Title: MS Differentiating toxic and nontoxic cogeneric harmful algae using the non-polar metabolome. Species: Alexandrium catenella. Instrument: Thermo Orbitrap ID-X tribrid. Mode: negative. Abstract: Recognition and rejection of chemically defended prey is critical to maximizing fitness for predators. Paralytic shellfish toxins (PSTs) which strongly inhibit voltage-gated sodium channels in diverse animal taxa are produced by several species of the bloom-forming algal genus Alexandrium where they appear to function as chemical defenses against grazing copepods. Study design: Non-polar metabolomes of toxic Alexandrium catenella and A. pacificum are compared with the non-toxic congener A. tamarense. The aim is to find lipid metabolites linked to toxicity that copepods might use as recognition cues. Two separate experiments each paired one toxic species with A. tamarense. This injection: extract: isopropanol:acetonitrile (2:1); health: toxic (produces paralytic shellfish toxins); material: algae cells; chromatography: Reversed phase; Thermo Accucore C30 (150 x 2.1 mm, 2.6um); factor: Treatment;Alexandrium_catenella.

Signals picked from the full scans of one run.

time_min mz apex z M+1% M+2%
2.44 506.386 1.4e5 - - -
2.44 805.478 1.2e5 - - -
2.44 339.254 1.2e5 - - -
2.44 929.559 1.1e5 - - -
2.44 174.956 1.1e5 - - -
2.44 864.439 9.9e4 - - -
2.44 878.502 9.6e4 - - -
2.44 669.376 9.2e4 - - -
2.45 1022.574 3.8e5 - - -
2.45 746.470 3.5e5 1 35 -
2.45 1728.035 3.3e5 1 36 -
2.45 953.531 3.1e5 1 75 -
2.45 438.267 3.1e5 - - -
2.45 618.364 2.7e5 - - -
2.45 666.368 2.4e5 - - -
2.45 862.569 2.4e5 1 45 -
2.45 1251.826 1.5e5 1 73 -
2.45 616.349 1.4e5 - - -
2.45 475.358 1.4e5 - - -
2.45 731.413 1.3e5 - - -
2.45 441.370 1.3e5 - - -
2.45 926.537 1.3e5 - - -
2.45 810.574 1.2e5 - - -
2.45 291.008 1.2e5 - - -
2.45 975.583 1.2e5 - - -
2.45 621.377 1.0e5 - - -
2.45 313.079 9.9e4 - - -
2.45 1010.612 8.5e4 - - -
2.45 827.517 3.1e5 1 46 -
2.45 972.582 3.0e5 1 58 -
2.45 665.406 2.8e5 - - -
2.45 653.344 2.3e5 - - -
2.45 1071.550 1.6e5 - - -
2.45 259.002 1.3e5 - - -
2.45 826.533 9.2e4 - - -
2.45 899.584 9.1e4 - - -
2.46 868.522 1.7e5 1 72 -
2.46 345.104 1.5e5 - - -
2.46 459.291 1.2e5 - - -
2.47 1027.554 4.6e5 1 67 23
2.47 970.627 2.1e5 1 65 -
2.47 867.559 1.5e5 - - -
2.47 853.532 1.1e5 1 55 -
2.47 695.453 1.1e5 - - -
2.47 709.407 1.1e5 - - -
2.48 905.579 4.0e5 1 57 -
2.48 950.591 2.0e5 - - -
2.48 405.268 1.6e5 - - -
2.48 519.027 9.6e4 - - -
2.48 1265.983 9.4e4 - - -
2.48 441.203 8.4e4 - - -
2.49 930.574 3.3e5 1 80 -
2.49 1135.571 1.1e5 - - -
2.49 754.475 9.9e4 - - -
2.49 469.030 9.6e4 - - -
2.50 595.421 4.7e5 1 35 -
2.50 485.349 2.3e5 1 33 -
2.50 789.493 2.1e5 1 54 -
2.50 936.606 1.9e5 - - -
2.50 928.557 1.6e5 - - -
2.50 804.527 1.6e5 - - -
2.50 341.004 1.5e5 - - -
2.50 683.416 1.5e5 1 46 -
2.50 841.580 1.3e5 - - -
2.50 856.437 8.4e4 - - -
2.51 949.588 5.2e5 - - -
2.51 403.265 3.0e5 1 34 -
2.51 742.444 2.5e5 1 39 -
2.51 659.391 1.5e5 - - -
2.51 657.375 1.2e5 - - -
2.51 455.014 1.1e5 - - -
2.51 881.575 1.1e5 - - -
2.51 683.391 1.1e5 - - -
2.51 423.007 1.0e5 - - -
2.51 744.453 1.0e5 1 67 -
2.51 895.447 9.8e4 - - -
2.51 465.018 9.3e4 - - -
2.52 781.420 3.9e5 1 49 -
2.52 853.475 3.9e5 - - -
2.52 815.508 3.1e5 1 43 -
2.52 387.026 1.0e5 - - -
2.52 463.022 8.4e4 - - -
2.53 327.290 4.1e5 - - -
2.53 299.099 2.7e5 - - -
2.53 586.312 2.2e5 - - -
2.53 518.327 1.8e5 - - -
2.53 513.381 1.8e5 - - -
2.53 995.193 1.5e5 - - -
2.53 868.509 1.5e5 - - -
2.53 358.994 1.5e5 - - -
2.53 311.259 1.4e5 - - -
2.53 819.503 1.3e5 - - -
2.53 1109.170 1.2e5 - - -
2.53 819.491 1.2e5 - - -
2.53 894.596 1.1e5 - - -
2.53 537.323 1.1e5 - - -
2.53 501.036 9.6e4 - - -
2.53 401.005 9.0e4 - - -
2.53 749.446 8.9e4 - - -
2.53 900.546 8.4e4 - - -
2.53 667.422 8.4e4 - - -
2.54 772.454 4.7e5 1 49 -
2.54 556.346 1.5e5 - - -
2.54 840.442 1.4e5 - - -
2.54 323.013 1.4e5 - - -
2.54 391.001 1.3e5 - - -
2.54 405.017 1.3e5 - - -
2.54 487.020 1.2e5 - - -
2.54 641.380 1.2e5 - - -
2.54 471.312 1.2e5 - - -
2.54 759.444 1.1e5 - - -
2.54 1137.586 1.1e5 - - -
2.54 803.495 1.1e5 1 48 -
2.54 632.302 1.1e5 - - -
2.54 488.266 1.0e5 - - -
2.54 891.467 8.9e4 - - -
2.54 835.533 8.4e4 - - -
2.55 877.588 3.9e5 1 16 -
2.55 521.328 3.3e5 1 43 -
2.55 855.596 2.8e5 1 58 -
2.55 847.594 2.1e5 1 44 -
2.55 683.474 2.0e5 - - -
2.55 635.304 1.3e5 - - -
2.55 373.010 1.2e5 - - -
2.55 696.506 1.1e5 - - -
2.55 1153.638 1.1e5 - - -
2.55 709.393 1.0e5 - - -
2.55 419.032 9.7e4 - - -
2.55 641.107 9.3e4 - - -
2.56 874.569 3.3e5 1 48 -
2.56 655.442 2.7e5 1 50 -
2.56 666.495 2.0e5 1 35 -
2.56 655.396 2.0e5 1 32 -
2.56 705.458 1.1e5 - - -
2.56 876.548 1.1e5 - - -
2.56 926.541 8.9e4 - - -
2.56 727.418 8.7e4 - - -
2.57 961.518 1.3e5 - - -
2.57 680.511 1.1e5 - - -
2.57 327.254 1.1e5 - - -
2.57 971.502 1.0e5 - - -
2.57 485.433 9.2e4 - - -
2.57 675.424 2.1e5 - - -
2.57 895.549 1.9e5 1 61 -
2.58 836.590 2.4e5 1 71 -
2.58 941.556 1.9e5 1 41 -
2.58 490.297 1.8e5 - - -
2.58 484.365 1.7e5 - - -
2.58 772.558 1.6e5 - - -
2.58 911.586 1.4e5 - - -
2.58 1055.534 1.1e5 - - -
2.58 525.381 1.0e5 - - -
2.58 1971.029 1.0e5 - - -
2.58 681.514 9.6e4 - - -
2.58 1137.643 9.5e4 - - -
2.58 679.442 9.1e4 - - -
2.59 927.512 5.2e5 1 58 -
2.59 655.421 4.2e5 1 44 -
2.59 685.407 2.7e5 - - -
2.59 990.507 2.2e5 1 74 -
2.59 686.410 2.1e5 - - -
2.59 703.443 2.1e5 - - -
2.59 574.414 1.9e5 - - -
2.59 709.432 1.8e5 1 52 -
2.59 839.564 1.7e5 1 61 -
2.59 889.584 1.7e5 1 84 -
2.59 479.375 1.6e5 - - -
2.59 699.469 1.5e5 - - -
2.59 795.436 1.5e5 - - -
2.59 641.380 1.4e5 - - -
2.59 1091.578 1.2e5 1 68 -
2.59 768.514 1.2e5 - - -
2.59 1033.575 1.1e5 - - -
2.59 964.929 1.1e5 - - -
2.59 1762.082 1.0e5 - - -
2.59 972.505 1.0e5 - - -
2.59 721.454 9.1e4 - - -
2.59 639.447 9.0e4 - - -
2.59 1740.042 8.8e4 1 108 -
2.59 701.427 8.7e4 - - -
2.59 604.425 8.5e4 - - -
2.60 562.414 5.3e5 1 27 -
2.60 872.538 4.6e5 1 49 17
2.60 681.458 3.7e5 1 37 15
2.60 679.383 2.9e5 - - -
2.60 829.532 2.2e5 - - -
2.60 495.370 1.5e5 - - -
2.60 927.496 1.2e5 1 87 -
2.60 642.384 1.0e5 - - -
2.60 882.559 1.0e5 - - -
2.60 684.477 9.8e4 - - -
2.60 999.513 9.8e4 1 55 60
2.60 872.489 9.1e4 - - -
2.61 733.420 4.4e5 1 55 -
2.61 1325.655 9.9e4 - - -
2.62 475.328 2.9e5 1 30 -
2.62 757.397 2.3e5 1 43 -
2.62 1858.043 2.0e5 - - -
2.62 894.541 2.0e5 1 51 -
2.62 812.554 1.5e5 1 48 -
2.62 715.660 1.5e5 - - -
2.62 355.019 1.3e5 - - -
2.62 573.355 1.3e5 - - -
2.62 853.580 1.2e5 - - -
2.62 590.427 9.6e4 - - -
2.62 820.558 9.2e4 - - -
2.63 963.534 4.2e5 1 65 -
2.63 1162.920 3.2e5 1 27 -
2.63 879.494 3.2e5 1 54 -
2.63 683.428 2.3e5 1 35 -
2.63 1009.208 2.1e5 - - -
2.63 767.511 2.1e5 - - -
2.63 477.344 2.1e5 - - -
2.63 499.322 2.0e5 - - -
2.63 870.595 1.7e5 - - -
2.63 767.451 1.6e5 1 55 -
2.63 156.981 1.5e5 - - -
2.63 453.331 1.4e5 - - -
2.63 439.391 1.3e5 - - -
2.63 854.583 1.1e5 - - -
2.63 867.523 1.0e5 - - -
2.63 871.486 9.9e4 - - -
2.63 844.580 9.0e4 - - -
2.63 623.370 9.0e4 - - -
2.63 457.401 9.0e4 - - -
2.63 886.555 8.6e4 - - -
2.64 667.479 3.9e5 1 42 -
2.64 159.975 3.0e5 - - -
2.64 729.178 2.7e5 1 44 -
2.64 761.488 2.5e5 1 39 -
2.64 619.345 1.5e5 - - -
2.64 685.490 1.4e5 - - -
2.64 600.430 1.4e5 - - -
2.64 463.310 1.4e5 - - -
2.64 930.516 1.2e5 - - -
2.64 705.398 1.0e5 - - -
2.65 664.479 2.8e5 1 54 -
2.65 1015.538 1.9e5 - - -
2.65 1014.535 1.7e5 - - -
2.65 993.526 1.1e5 - - -
2.65 356.158 1.0e5 - - -
2.65 1001.529 8.9e4 - - -
2.65 447.333 8.6e4 - - -
2.66 597.391 1.9e5 - - -
2.66 721.420 1.4e5 - - -
2.66 585.400 1.3e5 - - -
2.66 966.918 9.3e4 - - -
2.66 711.448 8.5e4 - - -
2.67 231.932 1.5e5 - - -
2.67 984.260 1.0e5 - - -
2.68 173.436 3.0e5 - - -
2.68 992.522 1.9e5 - - -
2.68 999.544 1.4e5 - - -
2.68 902.549 1.3e5 - - -
2.68 770.542 1.1e5 - - -
2.68 1975.058 1.0e5 - - -
2.68 172.830 1.4e5 - - -
2.68 255.233 1.4e5 - - -
2.68 929.506 1.4e5 - - -
2.69 465.305 4.7e5 - - -
2.69 168.836 2.0e5 - - -
2.69 681.458 1.8e5 - - -
2.69 867.494 1.5e5 - - -
2.69 170.833 1.4e5 - - -
2.69 458.422 1.2e5 - - -
2.69 913.509 1.1e5 - - -
2.70 735.448 2.0e5 1 62 -
2.70 653.427 1.7e5 - - -
2.70 717.435 1.1e5 - - -
2.70 508.734 1.1e5 - - -
2.70 842.564 1.1e5 - - -
2.70 397.332 1.1e5 - - -
2.71 838.605 4.6e5 1 56 -
2.71 920.611 4.0e5 - - -
2.71 936.606 2.8e5 1 51 -
2.71 1017.472 2.3e5 1 71 -
2.71 1212.916 2.2e5 - - -
2.71 837.548 2.0e5 1 50 -
2.71 792.527 1.8e5 - - -
2.71 956.632 1.6e5 - - -
2.71 479.339 1.6e5 - - -
2.71 719.452 1.4e5 - - -
2.71 918.596 1.3e5 - - -
2.71 973.574 1.0e5 - - -
2.71 665.406 1.0e5 - - -
2.71 643.396 9.9e4 - - -
2.72 669.458 3.3e5 1 34 -
2.72 431.299 2.0e5 - - -
2.72 836.532 2.0e5 - - -
2.72 774.574 1.7e5 1 62 -
2.72 1295.822 1.7e5 - - -
2.72 998.540 1.6e5 - - -
2.72 503.390 1.6e5 - - -
2.72 1165.617 1.5e5 1 63 -
2.72 746.414 1.1e5 - - -
2.72 909.570 1.0e5 - - -
2.72 673.407 8.5e4 - - -
2.73 522.381 4.4e5 - - -
2.73 908.647 4.2e5 1 58 26
2.73 683.427 4.0e5 1 39 -
2.73 381.174 3.1e5 - - -
2.73 809.449 2.9e5 1 65 -
2.73 623.393 2.8e5 - - -
2.73 839.520 2.5e5 1 55 -
2.73 1303.670 2.2e5 1 84 -
2.73 869.506 1.8e5 1 48 -
2.73 913.601 1.6e5 - - -
2.73 792.440 1.5e5 - - -
2.73 466.308 1.2e5 - - -
2.73 898.553 1.0e5 - - -
2.73 527.396 9.4e4 - - -
2.73 866.519 9.3e4 - - -
2.74 668.511 4.6e5 1 54 -
2.74 649.408 3.8e5 - - -
2.74 870.454 3.0e5 1 56 -
2.74 443.368 3.0e5 - - -
2.74 508.365 2.8e5 1 33 -
2.74 732.434 2.5e5 1 32 -
2.74 757.466 2.3e5 - - -
2.74 921.615 2.1e5 - - -
2.74 1741.998 2.1e5 1 147 -
2.74 293.176 1.9e5 - - -
2.74 769.466 1.7e5 1 39 -
2.74 684.506 1.6e5 - - -
2.74 695.391 1.6e5 - - -
2.74 729.433 1.6e5 - - -
2.74 441.278 1.5e5 - - -
2.74 1023.223 1.3e5 - - -
2.74 727.418 1.1e5 - - -
2.74 712.500 1.1e5 - - -
2.74 469.402 9.3e4 - - -
2.75 159.975 3.7e5 - - -
2.75 785.452 2.8e5 - - -
2.75 713.402 1.2e5 - - -
2.75 1262.912 9.9e4 - - -
2.76 697.407 3.5e5 1 56 -
2.76 507.222 1.9e5 - - -
2.76 477.326 1.4e5 - - -
2.76 914.388 1.3e5 - - -
2.76 711.423 1.2e5 - - -
2.77 804.925 3.4e5 - - -
2.77 818.083 3.1e5 - - -
2.77 805.915 1.9e5 - - -
2.77 955.536 1.6e5 1 62 -
2.77 509.277 1.6e5 - - -
2.77 676.479 1.5e5 - - -
2.77 202.993 1.3e5 - - -
2.77 766.451 1.2e5 - - -
2.77 1646.922 1.1e5 - - -
2.77 824.311 1.0e5 - - -
2.77 1265.983 1.0e5 - - -
2.78 1531.922 5.2e5 1 86 55
2.78 1173.762 3.7e5 1 96 -
2.78 857.506 3.3e5 1 39 -
2.78 671.428 2.3e5 - - -
2.78 1627.056 1.7e5 1 104 -
2.78 821.553 1.6e5 - - -
2.78 819.098 1.5e5 - - -
2.78 786.455 1.5e5 - - -
2.78 1724.016 9.7e4 - - -
2.79 1567.903 2.2e5 - - -
2.79 991.520 1.9e5 - - -
2.79 1722.010 1.5e5 - - -
2.79 1850.433 1.4e5 - - -
2.79 273.187 1.3e5 - - -
2.80 623.452 4.8e5 1 43 -
2.80 858.574 4.5e5 1 52 -
2.80 698.521 4.4e5 1 33 -
2.80 173.435 3.3e5 - - -
2.80 457.402 3.0e5 - - -
2.80 733.490 1.6e5 - - -
2.80 851.564 1.1e5 - - -
2.80 459.327 1.0e5 - - -
2.80 896.611 4.5e5 1 60 -
2.80 475.340 2.1e5 - - -
2.80 796.505 2.1e5 - - -
2.80 820.475 1.6e5 - - -
2.80 924.450 1.4e5 - - -
2.81 839.459 2.3e5 1 70 -
2.81 869.564 2.0e5 - - -
2.81 1069.536 2.0e5 1 52 -
2.81 866.470 1.9e5 1 80 -
2.81 913.584 1.7e5 - - -
2.81 1000.674 1.6e5 - - -
2.81 1665.959 1.4e5 - - -
2.81 673.407 1.3e5 - - -
2.81 924.585 9.3e4 - - -
2.82 715.418 5.3e5 - - -
2.82 541.412 2.8e5 - - -
2.82 780.473 1.8e5 - - -
2.82 830.542 1.6e5 1 63 -
2.82 642.459 1.4e5 - - -
2.82 915.600 1.3e5 - - -
2.82 831.527 1.1e5 - - -
2.83 1771.035 5.0e5 - - -
2.83 744.527 3.3e5 - - -
2.83 683.474 2.4e5 1 42 -
2.83 882.513 1.4e5 - - -
2.83 731.474 1.2e5 - - -
2.83 1693.997 1.1e5 - - -
